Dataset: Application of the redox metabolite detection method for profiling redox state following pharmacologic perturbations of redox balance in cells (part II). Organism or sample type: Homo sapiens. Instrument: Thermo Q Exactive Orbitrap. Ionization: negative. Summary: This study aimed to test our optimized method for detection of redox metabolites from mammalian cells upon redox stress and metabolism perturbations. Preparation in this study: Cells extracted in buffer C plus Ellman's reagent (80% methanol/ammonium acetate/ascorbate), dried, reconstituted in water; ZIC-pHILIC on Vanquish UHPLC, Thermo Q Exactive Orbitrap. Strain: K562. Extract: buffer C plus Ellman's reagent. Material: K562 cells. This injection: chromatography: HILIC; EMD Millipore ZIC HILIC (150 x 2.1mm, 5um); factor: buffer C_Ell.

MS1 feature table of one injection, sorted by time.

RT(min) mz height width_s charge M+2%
9.11 264.161 1.1e5 11 - -
9.11 305.065 8.7e4 9 - -
9.11 390.049 8.3e4 6 - -
9.11 514.110 7.8e4 4 - -
9.11 330.041 7.2e4 11 - -
9.11 286.981 6.9e4 6 - -
9.11 295.070 6.8e4 4 - -
9.11 623.727 6.4e4 9 - -
9.11 335.096 6.3e4 30 - -
9.11 223.029 6.3e4 13 - -
9.11 402.166 6.2e4 6 - -
9.11 257.078 6.2e4 6 - -
9.11 249.150 6.2e4 6 - -
9.11 356.151 6.0e4 6 - -
9.13 316.035 2.0e5 10 - -
9.13 362.078 1.1e5 6 - -
9.13 316.017 6.5e4 6 - -
9.15 167.044 8.7e5 11 - -
9.15 218.067 7.6e5 11 - -
9.15 146.059 7.1e5 9 - -
9.15 109.041 4.2e5 11 - -
9.15 375.038 3.5e5 9 1 -
9.15 292.059 3.0e5 8 - -
9.15 220.179 2.8e5 30 - -
9.15 87.045 2.6e5 9 - -
9.15 382.063 2.5e5 10 1 -
9.15 478.069 2.4e5 8 1 -
9.15 341.073 1.5e5 6 - -
9.15 273.000 1.1e5 19 - -
9.15 349.042 1.1e5 9 - -
9.15 323.063 9.6e4 6 - -
9.15 366.069 7.9e4 6 - -
9.15 275.013 6.5e4 6 - -
9.17 506.097 1.5e5 10 - -
9.19 787.122 9.3e5 11 - -
9.19 114.056 3.5e5 34 - -
9.19 281.249 3.1e5 8 - -
9.19 343.077 2.3e5 8 - -
9.19 339.058 1.8e5 10 - -
9.19 304.071 1.6e5 11 - -
9.19 259.057 1.4e5 9 - -
9.19 342.055 1.2e5 6 - -
9.19 396.019 1.1e5 6 - -
9.19 295.885 1.1e5 13 - -
9.19 686.130 1.0e5 4 - -
9.19 277.145 1.0e5 6 - -
9.19 254.034 9.4e4 9 - -
9.19 372.032 9.3e4 4 - -
9.19 507.101 9.0e4 6 - -
9.22 251.018 2.4e5 13 - -
9.22 250.026 2.1e5 6 - -
9.22 485.071 1.9e5 10 - -
9.22 463.001 1.6e5 6 - -
9.26 79.957 8.4e5 9 - -
9.26 86.001 6.5e5 9 - -
9.29 125.007 6.4e5 13 - -
9.29 624.069 6.1e5 13 1 15
9.29 114.020 5.2e5 11 - -
9.29 521.035 5.1e5 9 1 5
9.29 351.035 4.9e5 15 - -
9.29 386.067 4.0e5 6 - -
9.31 354.065 1.4e5 19 - -
9.31 359.168 6.1e4 13 - -
9.33 229.977 6.3e5 6 - -
9.33 351.080 5.0e5 11 - -
9.33 220.179 4.5e5 6 - -
9.33 432.925 3.5e5 6 - -
9.35 646.051 6.0e4 17 - -
9.36 231.062 6.3e5 9 1 -
9.38 514.019 8.6e4 19 - -
9.40 73.029 9.2e5 24 - -
9.40 457.091 8.3e5 19 - -
9.40 374.043 7.5e5 17 1 -
9.40 88.040 7.3e5 13 - -
9.40 350.050 5.9e5 14 - -
9.40 261.073 5.5e5 12 - -
9.40 458.082 4.4e5 11 - -
9.40 386.066 4.3e5 6 - -
9.40 316.992 3.6e5 6 - -
9.40 501.047 3.3e5 6 - -
9.42 253.002 5.5e5 10 - -
9.42 393.014 1.7e5 19 1 12
9.42 376.006 1.0e5 17 - -
9.42 375.015 9.7e4 19 - -
9.42 498.041 6.4e4 19 - -
9.44 565.038 7.2e5 9 1 -
9.44 72.993 4.6e5 11 - -
9.44 603.085 3.1e5 9 1 8
9.45 549.059 2.5e5 24 1 -
9.45 501.217 8.1e4 19 1 -
9.45 234.992 6.2e4 19 - -
9.47 478.069 5.4e5 6 1 -
9.47 227.202 2.6e5 6 - -
9.49 571.055 1.2e5 11 1 -
9.49 685.138 9.7e4 9 - -
9.49 487.201 9.3e4 21 1 -
9.49 520.036 8.8e4 11 - -
9.49 372.032 6.3e4 11 - -
9.51 173.009 7.2e5 13 - -
9.51 197.007 6.4e5 11 - -
